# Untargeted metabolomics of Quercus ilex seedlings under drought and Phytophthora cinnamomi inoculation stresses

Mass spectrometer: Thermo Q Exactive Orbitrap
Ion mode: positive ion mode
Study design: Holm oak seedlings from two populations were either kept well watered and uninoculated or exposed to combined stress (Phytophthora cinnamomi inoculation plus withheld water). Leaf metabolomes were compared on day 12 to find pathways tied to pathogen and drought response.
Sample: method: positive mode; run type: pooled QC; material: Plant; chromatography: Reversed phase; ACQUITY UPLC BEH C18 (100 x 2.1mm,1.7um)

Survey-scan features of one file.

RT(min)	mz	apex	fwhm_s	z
6.05	343.1725	1.1e6	7	-
6.05	397.1847	9.7e5	7	-
6.05	279.1587	9.5e5	4	-
6.05	229.1795	8.8e5	4	-
6.07	411.1983	8.3e6	5	1
6.07	361.1640	5.0e6	4	-
6.07	225.1482	4.5e6	6	1
6.07	427.1932	3.0e6	5	1
6.07	341.1378	2.6e6	4	-
6.07	413.1565	2.0e6	3	-
6.07	489.2301	1.8e6	5	-
6.07	406.2428	1.3e6	4	-
6.07	179.1427	1.3e6	5	-
6.08	501.0995	8.4e6	4	1
6.08	509.1282	6.8e6	3	1
6.08	317.0650	4.1e6	4	-
6.08	383.1459	3.9e6	3	-
6.08	531.1101	2.9e6	3	-
6.08	501.2299	2.1e6	5	1
6.08	473.1986	1.9e6	4	-
6.08	417.2816	1.8e6	7	1
6.08	347.0754	1.8e6	3	-
6.08	419.0966	1.4e6	3	-
6.08	409.1463	1.3e6	4	-
6.08	477.1935	9.2e5	3	-
6.09	441.2088	1.2e6	3	-
6.09	487.1936	1.1e6	4	-
6.11	249.1117	3.4e6	4	-
6.11	137.1323	2.9e6	4	-
6.11	579.2204	2.3e6	8	1
6.11	531.2403	1.1e6	14	1
6.11	609.2306	1.0e6	4	-
6.11	419.1882	8.5e5	4	-
6.12	581.2349	5.7e6	5	1
6.12	401.2866	3.8e6	5	1
6.12	170.1536	1.7e6	3	-
6.12	789.1865	1.3e6	3	-
6.12	461.1985	1.1e6	4	-
6.12	188.1641	1.0e6	3	-
6.12	590.2798	8.7e5	3	-
6.14	191.1426	7.2e6	4	-
6.14	385.1461	4.8e6	3	1
6.14	595.2350	4.4e6	5	1
6.14	151.1114	2.8e6	5	-
6.14	395.2036	2.8e6	3	-
6.14	137.0958	2.7e6	6	-
6.14	255.0897	1.9e6	5	-
6.14	575.2668	1.9e6	4	-
6.14	469.1848	1.9e6	3	-
6.14	529.3890	1.5e6	3	-
6.14	265.1044	1.4e6	4	-
6.15	169.1219	6.9e6	4	1
6.15	413.2136	2.0e6	4	-
6.15	175.1478	1.4e6	10	-
6.15	237.1481	1.4e6	3	-
6.15	227.0884	9.3e5	4	-
6.16	202.1434	9.1e6	3	1
6.16	407.1733	9.1e6	3	1
6.16	229.0806	8.3e6	3	-
6.16	81.0696	6.5e6	4	-
6.16	95.0853	6.4e6	4	1
6.16	422.1377	5.1e6	3	-
6.16	109.0646	5.0e6	4	-
6.16	119.0853	4.1e6	4	-
6.16	230.1746	3.9e6	4	1
6.16	591.2830	3.5e6	3	-
6.16	223.0726	2.9e6	3	-
6.16	93.0697	2.5e6	6	-
6.16	208.0542	2.4e6	4	-
6.16	241.0364	2.3e6	4	-
6.16	199.1325	2.3e6	4	-
6.16	391.1958	2.2e6	3	-
6.16	91.0539	2.1e6	4	-
6.16	253.0915	2.0e6	4	-
6.16	777.3075	1.6e6	5	1
6.16	79.0539	1.6e6	4	-
6.16	107.0489	1.6e6	5	-
6.16	495.1828	1.5e6	6	-
6.16	373.1825	1.4e6	5	-
6.16	302.0807	1.4e6	3	-
6.16	301.0953	1.4e6	4	-
6.16	475.1776	1.3e6	6	-
6.16	103.0540	1.3e6	4	-
6.16	270.0543	1.3e6	3	-
6.16	531.2193	1.2e6	3	-
6.16	345.1537	1.2e6	6	-
6.16	561.3234	1.2e6	6	-
6.16	321.0404	1.1e6	3	-
6.16	351.2162	1.0e6	3	-
6.16	429.2091	1.0e6	8	-
6.16	131.0853	9.5e5	4	-
6.16	293.0857	9.2e5	3	-
6.16	222.0335	9.2e5	3	-
6.16	243.0318	9.0e5	3	-
6.17	505.2244	6.5e6	3	1
6.17	657.2505	3.5e6	4	1
6.17	221.1531	3.5e6	3	-
6.17	261.1456	2.9e6	3	-
6.17	525.1571	2.8e6	3	-
6.17	535.1778	2.6e6	3	-
